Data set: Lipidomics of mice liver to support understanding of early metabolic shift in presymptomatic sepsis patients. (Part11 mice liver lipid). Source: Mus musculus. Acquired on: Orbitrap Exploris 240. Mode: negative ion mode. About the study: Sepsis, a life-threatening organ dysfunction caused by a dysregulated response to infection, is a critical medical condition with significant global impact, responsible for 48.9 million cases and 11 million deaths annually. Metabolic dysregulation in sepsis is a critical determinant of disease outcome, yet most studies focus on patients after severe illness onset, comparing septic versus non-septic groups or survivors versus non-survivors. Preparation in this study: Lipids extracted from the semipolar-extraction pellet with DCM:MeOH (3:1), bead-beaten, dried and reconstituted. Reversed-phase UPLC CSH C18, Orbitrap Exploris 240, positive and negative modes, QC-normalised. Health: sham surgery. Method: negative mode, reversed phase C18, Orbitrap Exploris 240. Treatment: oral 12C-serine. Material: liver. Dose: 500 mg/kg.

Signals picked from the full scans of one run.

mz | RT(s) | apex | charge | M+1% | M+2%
990.560 | 492 | 1.1e5 | 1 | 54 | -
902.425 | 492 | 8.7e4 | 1 | 72 | -
777.504 | 492 | 8.2e4 | - | - | -
1010.544 | 492 | 7.8e4 | 1 | 86 | -
1032.467 | 492 | 7.3e4 | - | - | -
1498.086 | 492 | 1.9e5 | 1 | 82 | -
845.564 | 492 | 1.8e5 | 1 | 55 | 25
942.556 | 492 | 1.6e5 | 1 | 52 | -
879.195 | 492 | 1.4e5 | 1 | 64 | 49
595.100 | 492 | 9.6e4 | - | - | -
1452.003 | 492 | 8.4e4 | - | - | -
792.570 | 492 | 7.5e4 | - | - | -
962.551 | 492 | 6.8e4 | - | - | -
1026.520 | 493 | 4.3e5 | 1 | 53 | 18
964.550 | 493 | 3.8e5 | 1 | 53 | 17
834.450 | 493 | 1.3e5 | - | - | -
918.470 | 493 | 1.2e5 | 1 | 44 | -
980.523 | 493 | 1.1e5 | 1 | 58 | -
875.157 | 493 | 8.3e4 | - | - | -
1089.496 | 493 | 6.9e4 | - | - | -
880.539 | 494 | 2.5e5 | 1 | 48 | -
913.544 | 494 | 1.4e5 | 1 | 40 | -
1032.539 | 494 | 1.1e5 | - | - | -
239.903 | 494 | 9.8e4 | - | - | -
949.514 | 494 | 7.2e4 | - | - | -
814.500 | 494 | 1.5e5 | - | - | -
1016.493 | 494 | 9.0e4 | 1 | 70 | 53
888.528 | 494 | 8.0e4 | - | - | -
596.102 | 494 | 7.2e4 | - | - | -
976.509 | 494 | 6.9e4 | - | - | -
1094.509 | 495 | 1.6e5 | 1 | 62 | 24
1156.478 | 495 | 1.2e5 | 1 | 57 | -
1033.547 | 496 | 8.7e4 | - | - | -
636.278 | 496 | 7.3e4 | - | - | -
944.465 | 496 | 6.9e4 | - | - | -
815.502 | 496 | 8.7e4 | - | - | -
937.181 | 496 | 7.1e4 | - | - | -
229.874 | 497 | 1.7e5 | - | - | -
793.169 | 497 | 9.6e4 | 1 | 59 | 72
938.182 | 497 | 7.6e4 | 1 | 92 | 53
636.482 | 498 | 2.1e5 | 1 | 35 | -
894.159 | 498 | 7.6e4 | - | - | -
568.494 | 499 | 3.2e5 | 1 | 39 | 10
899.565 | 499 | 2.2e5 | 1 | 46 | 22
254.957 | 499 | 1.9e5 | - | - | -
558.466 | 499 | 1.8e5 | 1 | 38 | 34
585.484 | 499 | 9.3e4 | 1 | 35 | -
225.897 | 500 | 1.8e5 | - | - | -
261.892 | 500 | 1.5e5 | - | - | -
352.853 | 500 | 7.8e4 | - | - | -
221.842 | 502 | 3.4e5 | - | - | -
249.978 | 502 | 2.8e5 | - | - | -
239.949 | 502 | 2.1e5 | - | - | -
229.921 | 502 | 1.7e5 | - | - | -
217.866 | 502 | 1.7e5 | - | - | -
209.834 | 502 | 1.1e5 | - | - | -
308.908 | 502 | 9.4e4 | - | - | -
271.921 | 502 | 9.2e4 | - | - | -
228.960 | 503 | 2.5e5 | - | - | -
543.224 | 503 | 7.2e4 | - | - | -
812.544 | 504 | 1.5e5 | 1 | 49 | -
893.156 | 504 | 9.0e4 | - | - | -
844.511 | 504 | 6.9e4 | - | - | -
502.138 | 504 | 1.8e5 | - | - | -
908.562 | 504 | 1.4e5 | 1 | 58 | 20
492.109 | 504 | 1.3e5 | - | - | -
306.937 | 505 | 1.5e5 | - | - | -
248.960 | 505 | 1.0e5 | - | - | -
800.481 | 505 | 9.9e4 | 1 | 41 | -
876.498 | 506 | 4.3e5 | 1 | 52 | 16
798.481 | 506 | 2.6e5 | - | - | -
838.491 | 506 | 2.5e5 | 1 | 43 | 12
1006.455 | 506 | 2.2e5 | 1 | 50 | 19
824.484 | 506 | 1.6e5 | - | - | -
860.467 | 506 | 1.5e5 | 1 | 43 | -
825.496 | 506 | 1.4e5 | 1 | 52 | -
944.485 | 506 | 1.4e5 | 1 | 50 | -
1482.054 | 506 | 1.2e5 | 1 | 92 | 47
866.469 | 506 | 1.0e5 | - | - | -
1074.443 | 506 | 9.3e4 | 1 | 49 | -
884.562 | 506 | 9.1e4 | 1 | 47 | -
1136.415 | 506 | 8.7e4 | - | - | -
803.518 | 506 | 6.8e4 | 1 | 54 | -
902.496 | 507 | 1.6e5 | 1 | 48 | 18
1000.438 | 507 | 1.6e5 | 1 | 56 | 26
923.582 | 507 | 1.5e5 | 1 | 31 | -
1068.426 | 507 | 1.2e5 | 1 | 64 | 28
874.503 | 507 | 1.1e5 | 1 | 52 | -
892.471 | 507 | 1.1e5 | 1 | 60 | -
928.438 | 507 | 1.0e5 | 1 | 50 | -
778.530 | 507 | 8.8e4 | - | - | -
844.561 | 507 | 8.5e4 | - | - | -
985.553 | 507 | 8.0e4 | 1 | 37 | -
954.441 | 507 | 7.0e4 | 1 | 87 | 57
996.431 | 507 | 6.7e4 | 1 | 60 | 44
215.868 | 507 | 2.9e5 | - | - | -
504.135 | 507 | 1.3e5 | - | - | -
212.911 | 507 | 1.3e5 | - | - | -
512.166 | 507 | 1.3e5 | - | - | -
231.918 | 507 | 1.2e5 | - | - | -
274.960 | 507 | 9.5e4 | - | - | -
885.449 | 507 | 8.9e4 | 1 | 85 | -
241.946 | 507 | 7.4e4 | - | - | -
888.456 | 507 | 7.1e4 | 1 | 53 | -
922.492 | 508 | 7.5e4 | 1 | 64 | -
922.578 | 509 | 2.6e5 | - | - | -
984.549 | 509 | 1.4e5 | - | - | -
607.328 | 509 | 2.2e5 | - | - | -
1052.535 | 509 | 8.3e4 | 1 | 68 | -
772.528 | 510 | 3.9e5 | 1 | 50 | 15
494.106 | 510 | 1.3e5 | - | - | -
866.591 | 511 | 1.1e5 | 1 | 49 | -
255.822 | 513 | 1.5e5 | - | - | -
248.900 | 513 | 1.1e5 | - | - | -
242.943 | 514 | 3.7e5 | 1 | 5 | -
226.966 | 514 | 8.7e4 | - | - | -
310.931 | 515 | 1.7e5 | - | - | -
321.904 | 515 | 8.6e4 | - | - | -
378.918 | 517 | 1.5e5 | - | - | -
812.581 | 518 | 2.8e5 | 1 | 56 | 18
205.840 | 518 | 2.5e5 | - | - | -
570.847 | 518 | 1.2e5 | - | - | -
434.872 | 518 | 1.1e5 | - | - | -
440.889 | 519 | 2.2e5 | - | - | -
294.885 | 519 | 1.1e5 | - | - | -
878.591 | 520 | 2.1e5 | 1 | 57 | -
894.481 | 520 | 1.4e5 | 1 | 51 | 21
962.468 | 520 | 9.8e4 | 1 | 57 | -
748.528 | 520 | 9.8e4 | 1 | 49 | -
832.510 | 520 | 2.4e5 | 1 | 52 | -
752.523 | 521 | 1.6e5 | 1 | 47 | 18
900.496 | 521 | 7.9e4 | - | - | -
288.936 | 524 | 2.4e5 | - | - | -
709.551 | 526 | 7.6e4 | 1 | 53 | -
946.533 | 526 | 8.7e4 | 1 | 55 | -
638.834 | 526 | 7.8e4 | - | - | -
884.562 | 527 | 1.8e5 | 1 | 44 | 14
508.876 | 527 | 1.4e5 | - | - | -
576.863 | 527 | 8.3e4 | - | - | -
778.562 | 527 | 7.3e4 | 1 | 52 | -
838.596 | 528 | 3.3e5 | 1 | 53 | 15
870.482 | 529 | 1.1e5 | 1 | 46 | 15
913.582 | 529 | 1.0e5 | 1 | 56 | -
938.467 | 529 | 7.0e4 | - | - | -
887.565 | 530 | 2.3e5 | 1 | 51 | 16
502.859 | 530 | 1.1e5 | - | - | -
808.510 | 531 | 1.7e5 | - | - | -
372.901 | 532 | 1.8e5 | - | - | -
207.837 | 532 | 2.9e5 | - | - | -
257.819 | 532 | 1.4e5 | - | - | -
790.499 | 535 | 2.6e5 | - | - | -
842.591 | 535 | 1.6e5 | 1 | 59 | -
852.470 | 535 | 1.6e5 | - | - | -
920.457 | 535 | 1.0e5 | 1 | 52 | -
565.281 | 535 | 1.0e5 | - | - | -
858.486 | 535 | 8.6e4 | 1 | 54 | -
922.577 | 537 | 8.5e4 | 1 | 60 | -
1088.127 | 537 | 1.3e5 | 1 | 69 | 36
791.503 | 537 | 1.1e5 | 1 | 37 | -
853.472 | 537 | 1.0e5 | - | - | -
1086.129 | 538 | 2.2e5 | - | - | -
1031.547 | 538 | 9.5e4 | - | - | -
1134.498 | 538 | 6.8e4 | 1 | 89 | -
999.526 | 538 | 1.1e5 | - | - | -
1138.508 | 539 | 2.1e5 | 1 | 48 | 30
1085.127 | 539 | 1.9e5 | - | - | -
491.359 | 539 | 1.9e5 | 1 | 31 | -
1206.496 | 539 | 1.3e5 | 1 | 96 | -
896.586 | 539 | 1.3e5 | 1 | 42 | -
1082.491 | 539 | 8.5e4 | 1 | 79 | 49
1137.504 | 539 | 8.4e4 | - | - | -
1274.483 | 539 | 8.4e4 | 1 | 70 | -
775.596 | 540 | 3.2e5 | 1 | 48 | 16
930.554 | 540 | 3.1e5 | 1 | 56 | 23
1144.526 | 540 | 2.7e5 | 1 | 58 | 22
1087.128 | 540 | 1.9e5 | - | - | -
1030.538 | 540 | 1.3e5 | - | - | -
1014.504 | 540 | 1.1e5 | 1 | 66 | 35
1040.568 | 540 | 1.0e5 | - | - | -
1012.572 | 540 | 1.0e5 | 1 | 48 | -
788.580 | 540 | 8.4e4 | 1 | 54 | -
203.074 | 540 | 8.1e4 | - | - | -
1093.518 | 540 | 7.3e4 | 1 | 106 | -
992.571 | 540 | 1.8e5 | - | - | -
203.087 | 540 | 1.6e5 | - | - | -
1082.554 | 540 | 1.3e5 | 1 | 85 | -
1066.511 | 540 | 1.3e5 | 1 | 66 | 60
1004.537 | 540 | 1.1e5 | 1 | 55 | 54
1069.515 | 540 | 9.5e4 | 1 | 52 | -
1020.520 | 540 | 8.7e4 | 1 | 70 | -
211.949 | 540 | 8.4e4 | - | - | -
946.181 | 540 | 7.5e4 | - | - | -
494.245 | 541 | 3.7e5 | 1 | 24 | -
936.550 | 541 | 2.7e5 | 1 | 60 | 53
727.108 | 541 | 2.6e5 | 1 | 67 | 68
895.582 | 541 | 2.5e5 | - | - | -
962.553 | 541 | 2.0e5 | 1 | 86 | 46
998.524 | 541 | 1.9e5 | - | - | -
465.247 | 541 | 1.3e5 | - | - | -
1027.160 | 541 | 1.3e5 | 1 | 62 | 40
1025.157 | 541 | 1.2e5 | 1 | 103 | -
1060.559 | 541 | 1.0e5 | 1 | 63 | 38
257.955 | 541 | 1.0e5 | - | - | -
1026.526 | 541 | 9.1e4 | 1 | 64 | 75
1212.515 | 541 | 8.9e4 | - | - | -
212.946 | 541 | 8.3e4 | - | - | -
1000.521 | 541 | 8.0e4 | 1 | 59 | -
1160.497 | 541 | 7.6e4 | - | - | -
318.023 | 541 | 7.0e4 | - | - | -
907.206 | 542 | 1.5e5 | 1 | 85 | 80
871.564 | 542 | 1.3e5 | - | - | -
943.184 | 542 | 7.6e4 | - | - | -
993.575 | 542 | 1.2e5 | 1 | 54 | -
1021.197 | 542 | 1.1e5 | 1 | 98 | 81
687.496 | 542 | 1.0e5 | 1 | 42 | -
222.028 | 542 | 9.3e4 | - | - | -
1092.509 | 542 | 8.8e4 | - | - | -
882.480 | 542 | 8.1e4 | - | - | -
204.974 | 543 | 2.4e5 | - | - | -
347.020 | 543 | 9.2e4 | - | - | -
944.184 | 543 | 8.2e4 | - | - | -
1108.551 | 543 | 6.8e4 | 1 | 67 | -
820.511 | 544 | 1.6e5 | 1 | 38 | -
945.183 | 544 | 8.1e4 | - | - | -
348.984 | 544 | 7.4e4 | - | - | -
950.467 | 544 | 6.8e4 | - | - | -
790.539 | 545 | 2.7e5 | 1 | 48 | 21
834.526 | 545 | 1.6e5 | 1 | 46 | -
816.516 | 545 | 1.0e5 | 1 | 45 | -
953.123 | 545 | 7.3e4 | - | - | -
239.949 | 546 | 1.8e5 | - | - | -
908.517 | 547 | 3.8e5 | 1 | 46 | -
976.505 | 547 | 2.3e5 | 1 | 49 | 19
914.534 | 547 | 1.9e5 | - | - | -
838.559 | 547 | 9.8e4 | - | - | -
1044.493 | 547 | 9.8e4 | 1 | 51 | -
896.498 | 547 | 8.1e4 | - | - | -
982.523 | 547 | 7.3e4 | 1 | 80 | -
1038.478 | 548 | 7.6e4 | 1 | 55 | -
768.537 | 549 | 2.6e5 | 1 | 39 | 33
836.519 | 549 | 1.2e5 | 1 | 35 | 36
830.523 | 550 | 1.1e5 | 1 | 51 | -
915.539 | 550 | 9.9e4 | 1 | 30 | -
898.497 | 550 | 7.3e4 | 1 | 50 | -
1106.463 | 550 | 7.3e4 | - | - | -
255.822 | 551 | 1.3e5 | - | - | -
257.819 | 552 | 1.4e5 | - | - | -
263.889 | 556 | 1.0e5 | - | - | -
226.966 | 556 | 7.4e4 | - | - | -
774.543 | 560 | 1.1e5 | - | - | -
271.921 | 560 | 1.0e5 | - | - | -
790.539 | 560 | 2.1e5 | - | - | -
313.054 | 560 | 9.0e4 | - | - | -
1024.511 | 561 | 1.1e5 | - | - | -
724.528 | 562 | 7.0e4 | - | - | -
203.978 | 562 | 6.8e4 | - | - | -
1034.537 | 563 | 1.2e5 | 1 | 54 | -
865.536 | 563 | 8.5e4 | - | - | -
953.512 | 563 | 7.9e4 | - | - | -
1009.479 | 563 | 7.8e4 | - | - | -
467.190 | 563 | 7.7e4 | - | - | -
222.985 | 563 | 7.7e4 | - | - | -
804.654 | 564 | 2.0e5 | - | - | -
925.513 | 564 | 1.6e5 | - | - | -
698.513 | 564 | 1.4e5 | 1 | 46 | -
1010.553 | 564 | 1.0e5 | - | - | -
300.013 | 564 | 7.4e4 | - | - | -
1082.472 | 564 | 7.3e4 | - | - | -
936.538 | 564 | 2.6e5 | - | - | -
956.524 | 564 | 1.9e5 | 1 | 66 | 23
993.498 | 564 | 1.6e5 | - | - | -
1085.127 | 564 | 1.5e5 | - | - | -
954.505 | 564 | 1.2e5 | 1 | 41 | -
1020.500 | 564 | 1.1e5 | 1 | 50 | 40
941.495 | 564 | 1.0e5 | - | - | -
1139.499 | 564 | 9.8e4 | - | - | -
947.508 | 564 | 8.1e4 | - | - | -
998.510 | 564 | 7.6e4 | - | - | -
918.555 | 565 | 2.9e5 | 1 | 65 | 41
1132.479 | 565 | 2.4e5 | 1 | 49 | -
942.557 | 565 | 1.4e5 | - | - | -
1008.474 | 565 | 1.2e5 | - | - | -
951.520 | 565 | 1.1e5 | - | - | -
1096.508 | 565 | 8.9e4 | 1 | 46 | -
862.533 | 565 | 4.4e5 | 1 | 52 | 40
888.537 | 565 | 3.6e5 | 1 | 73 | 29
1009.547 | 565 | 2.4e5 | - | - | -
966.550 | 565 | 1.8e5 | - | - | -
930.521 | 565 | 1.7e5 | 1 | 61 | 51
995.501 | 565 | 1.3e5 | - | - | -
1063.488 | 565 | 1.2e5 | - | - | -
987.546 | 565 | 9.5e4 | 1 | 65 | -
817.553 | 565 | 8.0e4 | - | - | -
991.508 | 565 | 8.0e4 | - | - | -
1122.451 | 565 | 7.9e4 | - | - | -
924.509 | 566 | 3.0e5 | - | - | -
822.569 | 566 | 2.1e5 | - | - | -
1086.129 | 566 | 1.5e5 | 1 | 98 | 74
940.491 | 566 | 1.4e5 | - | - | -
825.473 | 566 | 1.2e5 | 1 | 59 | -
1086.482 | 566 | 1.1e5 | 1 | 76 | -
858.540 | 566 | 1.1e5 | 1 | 37 | -
1048.514 | 566 | 9.9e4 | 1 | 67 | -
994.496 | 566 | 9.6e4 | - | - | -
878.509 | 566 | 8.0e4 | 1 | 76 | -
842.591 | 567 | 2.0e5 | 1 | 72 | -
992.494 | 567 | 1.8e5 | - | - | -
1076.462 | 567 | 7.4e4 | 1 | 67 | -
1064.491 | 567 | 3.2e5 | 1 | 46 | 29
804.674 | 567 | 2.5e5 | 1 | 46 | -
821.155 | 567 | 1.7e5 | 1 | 31 | -
744.556 | 567 | 1.3e5 | - | - | -
875.571 | 567 | 1.3e5 | - | - | -
1060.482 | 567 | 1.2e5 | 1 | 63 | -
937.543 | 567 | 8.6e4 | - | - | -
950.508 | 567 | 8.4e4 | - | - | -
821.565 | 568 | 4.0e5 | - | - | -
1070.508 | 568 | 3.8e5 | 1 | 56 | -
728.523 | 568 | 3.0e5 | 1 | 47 | 17
857.541 | 568 | 3.0e5 | - | - | -
727.108 | 568 | 2.9e5 | 1 | 75 | 59
1018.495 | 568 | 1.4e5 | 1 | 85 | -
946.504 | 568 | 1.1e5 | - | - | -
914.493 | 568 | 6.9e4 | - | - | -
1054.463 | 568 | 6.9e4 | - | - | -
1200.468 | 569 | 1.2e5 | 1 | 64 | 28
967.555 | 569 | 1.1e5 | - | - | -
1134.485 | 569 | 7.5e4 | - | - | -
980.132 | 569 | 2.0e5 | 1 | 73 | 101
990.166 | 569 | 1.5e5 | 1 | 68 | 52
970.107 | 569 | 1.2e5 | 1 | 51 | 97
1006.123 | 569 | 1.0e5 | 1 | 65 | 47
933.215 | 569 | 8.1e4 | 1 | 77 | -
907.207 | 570 | 2.6e5 | 1 | 85 | 74
921.150 | 570 | 1.2e5 | 1 | 80 | -
1072.514 | 570 | 9.1e4 | - | - | -
1021.200 | 571 | 1.7e5 | - | - | -
943.183 | 571 | 1.5e5 | 1 | 80 | -
1194.451 | 571 | 6.8e4 | - | - | -
1138.498 | 571 | 1.4e5 | - | - | -
977.171 | 571 | 8.8e4 | 1 | 73 | 85
945.182 | 572 | 1.7e5 | 1 | 77 | 54
378.918 | 572 | 9.3e4 | - | - | -
923.149 | 572 | 8.4e4 | 1 | 75 | -
1022.201 | 573 | 1.5e5 | 1 | 86 | 54
913.583 | 573 | 1.5e5 | 1 | 42 | -
750.544 | 573 | 1.2e5 | 1 | 54 | -
508.876 | 573 | 7.4e4 | - | - | -
205.840 | 574 | 1.7e5 | - | - | -
207.837 | 574 | 1.5e5 | - | - | -
502.859 | 574 | 8.3e4 | - | - | -
766.539 | 577 | 2.9e5 | - | - | -
661.369 | 577 | 1.5e5 | 1 | 49 | 75
673.396 | 577 | 1.1e5 | - | - | -
1182.494 | 577 | 1.2e5 | - | - | -
788.545 | 577 | 1.0e5 | - | - | -
1044.509 | 577 | 9.2e4 | - | - | -
1043.515 | 577 | 8.5e4 | - | - | -
1120.524 | 578 | 2.7e5 | - | - | -
536.504 | 578 | 1.6e5 | 1 | 37 | -
1058.554 | 578 | 1.5e5 | 1 | 100 | -
928.525 | 578 | 1.2e5 | 1 | 42 | -
608.506 | 578 | 1.0e5 | - | - | -
915.553 | 578 | 9.8e4 | - | - | -
1001.535 | 578 | 9.5e4 | - | - | -
1025.161 | 578 | 8.8e4 | 1 | 91 | -
1037.562 | 578 | 8.8e4 | - | - | -
1110.497 | 578 | 7.7e4 | 1 | 53 | -
1000.524 | 578 | 7.3e4 | - | - | -
671.398 | 579 | 3.3e5 | 1 | 33 | -
595.488 | 579 | 1.8e5 | 1 | 44 | -
988.570 | 579 | 1.4e5 | - | - | -
1056.472 | 579 | 1.1e5 | - | - | -
1041.523 | 579 | 9.9e4 | - | - | -
1069.520 | 579 | 9.1e4 | - | - | -
681.427 | 579 | 2.7e5 | 1 | 41 | -
203.087 | 579 | 2.6e5 | - | - | -
980.537 | 579 | 1.7e5 | 1 | 55 | -
904.520 | 579 | 1.5e5 | - | - | -
767.542 | 579 | 1.4e5 | 1 | 38 | -
621.520 | 579 | 1.3e5 | 1 | 43 | -
976.522 | 579 | 1.2e5 | - | - | -
203.074 | 579 | 1.2e5 | - | - | -
696.486 | 579 | 7.3e4 | - | - | -
1188.513 | 579 | 7.0e4 | - | - | -
912.549 | 580 | 3.1e5 | - | - | -
491.359 | 580 | 2.9e5 | - | - | -
653.476 | 580 | 2.5e5 | - | - | -
939.560 | 580 | 2.5e5 | - | - | -
974.523 | 580 | 2.2e5 | - | - | -
1114.507 | 580 | 2.0e5 | 1 | 70 | -
927.517 | 580 | 1.8e5 | - | - | -
989.488 | 580 | 1.8e5 | 1 | 76 | -
874.500 | 580 | 1.5e5 | - | - | -
1042.511 | 580 | 1.3e5 | - | - | -
1084.553 | 580 | 1.2e5 | - | - | -
624.478 | 580 | 8.6e4 | - | - | -
1008.521 | 580 | 8.6e4 | - | - | -
1118.442 | 580 | 8.4e4 | - | - | -
1056.549 | 580 | 7.4e4 | - | - | -
